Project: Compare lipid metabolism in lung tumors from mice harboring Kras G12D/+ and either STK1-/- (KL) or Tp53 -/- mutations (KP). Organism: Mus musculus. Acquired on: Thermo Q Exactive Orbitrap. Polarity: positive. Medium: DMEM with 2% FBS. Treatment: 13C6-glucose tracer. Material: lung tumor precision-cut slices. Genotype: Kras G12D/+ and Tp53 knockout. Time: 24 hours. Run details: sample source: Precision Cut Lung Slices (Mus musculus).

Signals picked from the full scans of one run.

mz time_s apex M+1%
625.418 491 2.5e6 31
636.460 492 2.1e6 34
732.479 492 1.6e6 45
676.417 492 1.4e6 33
676.455 492 1.2e6 42
580.361 496 1.4e6 28
550.386 496 1.3e6 32
734.569 496 9.4e5 44
1050.745 498 8.5e6 53
1069.716 498 2.5e6 62
1072.727 498 1.6e6 43
583.419 498 1.6e6 33
565.337 499 1.0e6 -
562.327 499 3.9e6 29
1027.670 502 1.2e6 50
1005.688 502 2.5e6 48
703.538 504 5.1e6 40
966.651 504 5.0e6 40
1444.959 504 1.2e6 86
504.306 504 6.1e6 25
985.623 504 2.9e6 50
504.405 504 2.2e6 34
680.450 504 1.8e6 35
523.325 506 2.2e6 29
664.455 506 1.6e6 47
686.554 507 1.1e6 40
550.387 509 6.1e6 30
553.397 509 1.8e6 30
572.369 509 9.6e5 33
666.472 510 1.6e6 35
563.552 510 9.9e5 39
543.419 513 2.9e6 28
508.341 515 2.2e6 29
600.403 515 1.1e6 37
678.471 515 7.0e6 40
681.481 516 2.4e6 33
685.482 516 1.1e6 37
732.479 523 1.5e6 39
879.742 523 1.0e6 60
673.590 524 3.2e6 50
905.758 524 1.7e6 62
636.424 524 1.6e6 31
700.453 524 1.2e6 36
929.758 524 1.1e6 64
530.358 525 4.6e6 29
830.555 525 9.4e5 50
565.400 526 4.2e6 29
538.387 527 3.5e6 32
576.402 528 1.5e6 31
532.374 528 2.3e6 26
734.569 531 6.0e6 45
732.554 531 2.8e6 42
706.538 531 1.7e6 43
758.569 531 1.1e6 -
699.497 532 2.5e6 39
501.371 532 2.1e6 29
931.652 533 3.4e6 53
933.667 534 2.3e6 47
734.570 535 3.4e6 42
732.554 535 1.3e6 40
925.521 535 9.4e5 44
594.413 537 1.2e6 30
771.646 538 7.1e6 50
793.628 538 3.7e6 46
925.521 545 3.1e6 51
947.503 545 1.7e6 47
907.510 545 1.1e6 44
655.585 548 1.0e7 43
755.561 550 2.4e6 45
738.534 550 1.3e6 48
760.516 550 1.3e6 50
790.559 551 3.7e6 45
793.627 554 9.1e6 50
532.436 555 1.4e6 35
552.403 556 3.1e6 29
948.331 558 2.0e6 40
862.626 559 1.4e6 52
510.356 560 1.1e6 28
657.235 562 4.3e6 28
905.478 562 2.3e6 99
1153.721 562 1.4e6 61
578.418 563 2.8e6 33
536.371 568 1.5e6 33
927.536 570 1.8e6 50
949.518 570 1.0e6 52
788.544 570 1.8e6 45
508.436 572 1.1e7 34
592.460 575 1.3e6 34
925.520 576 4.8e6 48
947.502 576 1.7e6 50
909.571 580 1.2e6 50
604.434 580 3.4e6 35
933.571 580 1.9e6 54
929.757 580 1.7e6 62
823.658 581 2.3e6 57
1073.924 581 2.1e6 71
848.752 581 1.6e6 -
607.444 581 1.2e6 36
622.444 582 4.1e6 35
905.757 582 2.4e6 63
747.527 582 9.7e5 38
562.387 585 1.9e6 33
538.423 585 1.4e6 27
673.589 585 3.4e6 50
562.450 585 9.5e5 32
628.458 589 1.0e6 -
606.476 589 7.8e6 37
803.543 590 2.7e6 51
845.742 593 1.5e6 37
941.576 594 2.5e6 56
847.749 594 3.1e6 -
917.576 595 6.4e6 54
844.739 595 2.9e6 -
610.407 595 1.9e6 31
922.532 595 1.5e6 56
971.780 595 1.1e6 61
818.590 595 1.1e6 -
931.592 598 1.0e6 52
927.535 599 3.7e6 54
576.465 599 1.3e6 34
949.517 599 9.7e5 50
919.588 600 1.1e6 58
606.449 601 2.2e6 36
512.197 601 6.3e6 22
1686.892 601 1.3e6 89
832.958 602 5.3e6 92
860.314 602 2.3e6 40
1664.910 602 1.9e6 77
1153.720 602 3.4e6 65
767.927 602 1.0e6 86
749.543 603 4.4e6 40
620.491 603 1.7e6 37
759.929 604 3.8e6 85
1518.853 605 2.8e6 76
862.625 605 4.8e6 50
711.647 605 2.4e6 -
514.465 605 2.1e6 32
657.235 606 8.9e6 28
1065.704 606 1.5e6 62
1540.835 606 1.6e6 82
580.433 607 4.9e6 33
521.456 609 1.1e6 35
694.501 610 2.4e6 41
697.512 610 2.2e6 39
953.551 611 1.4e6 55
678.903 611 1.1e6 76
1378.782 611 1.1e6 79
777.574 611 1.1e6 -
673.589 611 2.7e6 51
538.387 611 2.2e6 28
1356.800 611 2.1e6 65
749.544 612 8.3e6 39
609.459 613 3.1e6 -
571.472 613 1.0e6 38
670.640 613 9.6e5 -
1169.716 613 1.9e6 67
551.468 614 9.4e5 27
1153.720 614 2.1e6 69
774.565 614 1.9e6 -
771.601 614 1.1e6 -
1156.739 614 1.0e6 65
610.462 614 9.5e5 -
746.533 615 3.5e6 41
722.533 615 9.2e5 45
646.540 615 3.3e6 44
651.495 615 1.2e6 43
937.602 615 1.0e6 51
564.402 616 3.3e6 30
961.602 616 2.9e6 61
632.464 616 1.2e6 46
647.512 616 1.1e6 41
697.657 618 6.7e6 49
547.472 619 4.4e6 41
736.512 619 1.5e6 43
550.482 619 1.3e6 41
719.485 619 9.6e5 43
867.517 620 6.8e6 59
831.496 620 4.8e6 53
890.563 620 4.5e6 53
855.526 620 4.0e6 48
889.499 620 3.6e6 50
873.537 620 1.9e6 -
837.516 620 1.3e6 46
796.549 620 1.0e6 43
895.519 620 1.0e6 44
988.942 621 2.9e6 83
659.506 621 1.4e6 68
663.519 621 1.3e6 51
536.467 622 7.2e6 34
825.506 622 7.2e6 57
860.544 622 6.4e6 53
843.517 622 3.6e6 48
807.496 622 2.3e6 59
831.526 622 2.0e6 46
866.564 622 1.8e6 46
865.499 622 1.6e6 53
657.499 622 1.3e6 -
653.485 622 5.2e6 44
650.475 622 3.9e6 36
836.544 623 1.0e7 48
772.548 623 7.6e6 45
819.517 623 6.9e6 46
752.507 623 6.3e6 -
783.496 623 4.9e6 52
807.526 623 3.3e6 46
841.499 623 2.9e6 47
842.564 623 2.8e6 43
590.481 623 2.1e6 39
850.542 623 1.9e6 40
825.536 623 1.6e6 53
775.557 623 1.5e6 38
755.517 623 1.3e6 -
789.516 623 1.3e6 47
753.574 623 1.2e6 44
658.502 623 1.0e6 -
786.575 623 2.4e6 41
839.553 623 1.2e6 34
585.240 623 9.9e5 23
783.525 624 1.1e6 46
756.518 624 1.0e6 -
753.508 625 4.9e6 40
777.506 625 4.4e6 41
547.520 625 2.8e6 37
795.517 625 2.3e6 -
788.544 625 2.0e6 44
759.496 625 1.8e6 39
876.792 625 1.3e6 -
817.499 625 1.1e6 43
992.740 625 9.9e5 68
735.496 625 2.0e6 47
771.517 625 1.8e6 43
776.580 625 1.8e6 38
793.500 626 1.3e6 51
540.503 626 5.4e6 34
729.544 626 1.7e6 32
621.487 626 1.4e6 52
810.528 626 1.2e6 64
723.527 626 1.2e6 -
934.640 627 3.4e6 65
597.488 628 8.3e6 40
632.465 628 7.5e6 33
673.528 628 6.8e6 43
874.544 628 4.0e6 55
725.512 628 1.6e6 31
948.559 628 1.4e6 60
637.482 628 1.3e6 41
762.528 628 9.4e6 46
745.501 628 4.9e6 46
857.517 628 3.1e6 44
635.475 628 2.2e6 46
600.497 628 2.1e6 -
767.483 628 2.0e6 41
869.534 628 9.5e5 56
576.498 629 3.7e6 31
851.522 629 2.1e6 53
880.775 629 1.6e6 -
887.565 629 1.2e6 35
945.608 629 9.7e5 61
748.549 629 9.6e6 41
650.513 629 2.7e6 50
924.560 629 2.3e6 55
768.548 629 1.4e6 34
751.558 629 1.1e6 46
927.569 630 3.4e6 57
910.543 630 1.7e6 53
907.533 630 1.2e6 50
594.449 630 1.5e6 30
1225.742 630 9.4e5 70
673.589 631 1.8e6 51
858.580 631 1.4e6 42
695.503 631 1.1e6 34
713.648 631 1.1e6 -
668.634 632 8.4e6 46
903.569 632 5.2e6 49
876.560 632 4.7e6 49
886.543 632 2.9e6 49
862.542 632 2.5e6 43
879.570 632 3.8e6 41
859.533 632 3.2e6 -
678.508 632 2.0e6 -
779.590 632 1.4e6 44
526.482 633 6.0e6 41
712.512 633 3.0e6 41
695.486 633 2.1e6 38
536.516 633 1.2e6 42
718.532 633 1.2e6 41
534.509 633 1.2e6 56
717.467 633 1.1e6 35
538.522 633 1.1e6 35
532.502 633 1.0e6 -
860.543 633 5.2e6 55
827.522 633 1.2e6 46
671.503 634 2.8e6 47
814.543 634 1.8e6 51
866.564 634 9.9e5 53
680.522 634 2.9e6 38
843.516 634 1.9e6 49
786.528 634 1.8e6 42
777.506 635 4.1e6 -
623.386 635 1.6e6 40
836.543 635 5.0e6 56
566.454 635 2.0e6 37
781.532 635 1.9e6 49
759.496 635 1.9e6 55
819.517 635 1.8e6 54
769.501 635 1.1e6 45
842.564 635 1.0e6 45
647.503 636 4.0e6 41
817.499 636 1.1e6 47
812.544 636 6.4e6 50
720.517 636 6.1e6 42
795.517 636 4.1e6 45
809.517 636 4.0e6 46
826.543 636 3.3e6 52
723.527 636 3.0e6 38
747.517 636 1.8e6 36
801.536 636 9.2e5 44
818.564 637 1.9e6 42
729.505 637 1.5e6 46
829.554 637 1.1e6 38
712.644 637 2.3e6 -
711.495 637 1.9e6 37
719.569 637 1.2e6 40
748.607 637 1.1e6 43
735.565 637 1.0e6 43
793.499 638 3.2e6 44
932.595 638 3.1e6 51
794.563 638 2.3e6 39
703.500 638 2.1e6 -
935.605 638 1.8e6 57
777.536 638 1.1e6 28
890.583 638 1.1e6 -
700.491 638 5.5e6 39
908.594 639 8.9e6 44
911.604 639 2.6e6 39
743.483 639 1.8e6 46
881.778 639 9.6e5 -
884.594 640 5.9e6 -
562.531 640 2.4e6 47
685.520 640 1.8e6 -
566.544 640 1.5e6 45
683.514 640 1.4e6 -
592.470 640 1.3e6 37
728.525 640 1.1e6 -
734.496 640 3.3e6 45
564.537 640 2.1e6 44
905.514 640 2.1e6 -
560.524 640 2.0e6 -
686.524 640 1.7e6 -
691.540 640 1.4e6 -
561.527 640 1.3e6 -
854.538 641 1.1e7 42
608.464 641 8.4e6 33
874.786 641 6.9e6 67
778.523 641 5.1e6 -
857.548 641 3.4e6 53
749.551 641 3.1e6 -
687.527 641 2.1e6 68
682.510 641 1.8e6 -
684.517 641 1.7e6 -
724.510 641 1.6e6 -
791.531 641 1.2e6 47
558.517 641 1.2e6 -
611.475 641 1.2e6 54
803.521 641 1.1e7 47
744.547 641 6.2e6 35
838.559 641 5.9e6 61
895.758 641 3.2e6 -
809.541 641 2.4e6 46
741.537 641 2.2e6 39
766.522 641 2.2e6 53
844.580 641 1.9e6 38
587.503 641 1.2e6 45
770.533 641 1.1e6 -
1766.057 641 1.1e6 99
634.539 641 1.0e6 -
886.542 642 1.2e7 45
821.532 642 5.2e6 48
727.521 642 3.4e6 -
786.514 642 2.4e6 28
664.491 642 1.8e6 44
667.500 642 1.8e6 64
638.553 642 1.2e6 -
906.517 642 1.2e6 -
785.541 642 1.2e6 -
636.547 642 9.5e5 52
913.601 642 9.2e5 64
555.292 643 1.5e6 -
771.553 643 9.3e5 -
779.524 643 4.4e6 27
797.532 643 1.9e6 50
1742.057 643 1.8e6 113
753.516 643 1.7e6 42
735.526 643 1.2e6 -
892.563 643 1.2e6 63
1724.080 643 9.2e5 63
774.564 644 5.7e6 43
746.532 644 5.6e6 42
777.573 644 2.8e6 45
634.480 644 2.7e6 -
